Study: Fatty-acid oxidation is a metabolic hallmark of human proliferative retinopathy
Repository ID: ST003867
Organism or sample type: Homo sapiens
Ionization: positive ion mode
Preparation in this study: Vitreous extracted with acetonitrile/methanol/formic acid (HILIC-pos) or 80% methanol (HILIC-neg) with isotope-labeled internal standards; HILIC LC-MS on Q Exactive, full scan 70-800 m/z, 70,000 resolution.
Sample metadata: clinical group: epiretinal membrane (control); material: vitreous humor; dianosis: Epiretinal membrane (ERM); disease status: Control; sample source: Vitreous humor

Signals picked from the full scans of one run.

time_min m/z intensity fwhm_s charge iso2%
1.84 478.205 6.6e5 4 1 -
1.84 449.149 4.3e5 4 - -
1.84 265.180 2.9e5 11 - -
1.84 283.190 2.7e5 7 - -
1.84 83.085 2.5e5 15 - -
1.84 413.229 2.2e5 5 - -
1.84 159.117 2.1e5 10 - -
1.84 319.227 1.9e5 8 - -
1.84 321.242 1.7e5 10 - -
1.84 313.201 1.4e5 7 - -
1.84 305.211 1.3e5 6 - -
1.84 393.116 1.3e5 3 - -
1.84 323.222 1.3e5 7 - -
1.84 420.259 1.2e5 6 - -
1.84 272.114 1.2e5 3 - -
1.84 492.280 9.3e4 7 - -
1.85 235.169 7.5e5 10 1 -
1.85 388.160 6.0e5 4 - -
1.85 227.091 5.7e5 5 - -
1.85 299.113 5.6e5 4 - -
1.85 329.005 4.3e5 4 - -
1.85 327.008 4.2e5 4 - -
1.85 309.206 3.3e5 7 - -
1.85 251.000 2.7e5 4 - -
1.85 376.197 2.5e5 7 - -
1.85 257.175 2.0e5 6 - -
1.85 330.191 1.7e5 6 - -
1.85 189.164 1.6e5 14 - -
1.85 344.207 1.6e5 5 - -
1.85 358.222 1.5e5 5 - -
1.85 166.086 1.5e5 2 - -
1.85 331.002 1.5e5 3 - -
1.85 406.207 1.4e5 10 - -
1.85 329.196 1.3e5 8 - -
1.85 302.233 1.3e5 5 - -
1.85 404.264 1.3e5 7 - -
1.85 261.185 1.2e5 13 - -
1.85 474.270 1.2e5 6 - -
1.85 280.154 1.2e5 4 - -
1.85 357.227 1.1e5 4 - -
1.85 450.234 1.0e5 5 - -
1.85 385.222 9.8e4 9 - -
1.85 383.207 9.2e4 6 - -
1.85 476.285 9.0e4 8 - -
1.85 365.232 8.3e4 5 - -
1.85 123.117 1.0e6 11 - -
1.85 253.180 9.5e5 8 1 -
1.85 223.169 5.5e5 12 - -
1.85 299.185 3.8e5 5 - -
1.85 285.170 3.6e5 6 - -
1.85 302.196 3.3e5 6 - -
1.85 371.134 3.3e5 4 - -
1.85 418.243 3.0e5 5 - -
1.85 178.035 2.7e5 4 - -
1.85 302.160 2.6e5 6 - -
1.85 360.202 2.5e5 8 - -
1.85 85.065 2.3e5 12 - -
1.85 297.206 2.3e5 5 - -
1.85 185.154 2.2e5 13 - -
1.85 137.060 2.1e5 8 - -
1.85 434.238 2.1e5 5 - -
1.85 306.191 2.0e5 5 - -
1.85 288.144 1.9e5 5 - -
1.85 252.997 1.7e5 4 - -
1.85 322.186 1.7e5 6 - -
1.85 360.238 1.7e5 6 - -
1.85 388.233 1.6e5 8 - -
1.85 367.211 1.4e5 8 - -
1.85 335.222 1.3e5 3 - -
1.85 343.212 1.3e5 7 - -
1.85 288.217 1.2e5 4 - -
1.85 369.183 1.1e5 2 - -
1.85 339.217 1.1e5 8 - -
1.85 314.160 1.1e5 4 - -
1.85 416.264 1.1e5 4 - -
1.85 490.265 1.0e5 5 - -
1.85 98.068 8.4e4 4 - -
1.86 85.076 7.0e5 3 - -
1.86 157.086 6.5e5 7 - -
1.86 271.190 3.8e5 5 - -
1.86 233.154 3.7e5 7 - -
1.86 265.104 3.6e5 4 - -
1.86 179.143 3.5e5 14 - -
1.86 197.154 3.2e5 12 - -
1.86 288.180 2.9e5 5 - -
1.86 336.202 2.9e5 4 - -
1.86 229.107 2.8e5 5 - -
1.86 295.190 2.8e5 8 - -
1.86 311.185 2.8e5 8 - -
1.86 243.159 2.3e5 5 - -
1.86 167.143 2.3e5 10 - -
1.86 376.233 2.3e5 15 - -
1.86 448.254 2.1e5 8 - -
1.86 332.207 2.0e5 7 - -
1.86 299.200 1.8e5 3 - -
1.86 88.022 1.8e5 10 - -
1.86 258.134 1.8e5 4 - -
1.86 380.228 1.7e5 5 - -
1.86 258.170 1.7e5 4 - -
1.86 246.134 1.7e5 4 - -
